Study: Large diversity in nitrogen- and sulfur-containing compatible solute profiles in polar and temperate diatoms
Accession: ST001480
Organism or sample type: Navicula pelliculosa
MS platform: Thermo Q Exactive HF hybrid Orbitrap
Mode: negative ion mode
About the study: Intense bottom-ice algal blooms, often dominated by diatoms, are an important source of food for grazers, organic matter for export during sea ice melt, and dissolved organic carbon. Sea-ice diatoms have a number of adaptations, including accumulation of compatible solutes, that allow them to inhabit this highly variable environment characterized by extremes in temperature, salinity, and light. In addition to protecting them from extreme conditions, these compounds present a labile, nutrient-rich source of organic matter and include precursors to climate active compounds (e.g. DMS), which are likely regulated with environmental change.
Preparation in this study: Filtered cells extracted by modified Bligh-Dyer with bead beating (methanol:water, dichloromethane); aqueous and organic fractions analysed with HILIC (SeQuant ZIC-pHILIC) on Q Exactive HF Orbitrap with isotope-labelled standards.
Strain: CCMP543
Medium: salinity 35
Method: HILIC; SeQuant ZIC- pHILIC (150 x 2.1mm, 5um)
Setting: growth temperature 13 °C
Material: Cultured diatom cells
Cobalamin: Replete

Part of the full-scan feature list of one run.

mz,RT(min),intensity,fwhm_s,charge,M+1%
343.136,11.09,2.8e5,14,-,-
267.040,11.11,1.5e5,7,-,-
253.039,11.11,1.4e5,7,-,-
157.012,11.11,1.1e5,9,-,-
273.045,11.12,1.4e5,8,-,-
125.899,11.12,8.7e4,10,-,-
251.062,11.14,4.1e5,12,-,-
61.027,11.14,2.8e5,5,-,-
316.125,11.15,5.4e5,8,-,-
423.173,11.15,5.1e5,9,-,-
213.074,11.15,2.3e5,9,-,-
114.935,11.15,1.5e5,9,-,-
285.185,11.15,8.3e4,8,-,-
104.034,11.18,2.0e5,18,-,-
445.156,11.18,1.6e5,8,-,-
445.141,11.18,1.3e5,8,-,-
113.023,11.18,1.1e5,10,-,-
233.052,11.20,1.1e5,6,-,-
60.947,11.21,4.4e5,13,-,-
61.036,11.21,3.8e5,29,-,-
60.957,11.23,3.7e5,14,-,-
430.162,11.23,3.4e5,20,-,-
64.000,11.23,1.5e5,15,-,-
60.979,11.24,3.2e5,15,-,-
432.162,11.26,2.3e5,17,-,-
60.972,11.26,2.0e5,9,-,-
380.118,11.27,2.4e5,8,-,-
159.067,11.29,2.0e5,15,-,-
92.024,11.30,5.8e5,10,-,-
68.013,11.30,5.5e5,5,-,-
82.040,11.30,5.2e5,5,-,-
163.062,11.30,4.9e5,5,-,-
121.051,11.30,4.8e5,9,-,-
82.029,11.30,4.7e5,5,-,-
120.056,11.30,4.6e5,5,-,-
105.045,11.30,4.4e5,10,-,-
148.050,11.30,4.2e5,5,-,-
110.035,11.30,3.9e5,6,-,-
122.035,11.30,3.8e5,7,-,-
161.045,11.30,3.4e5,23,-,-
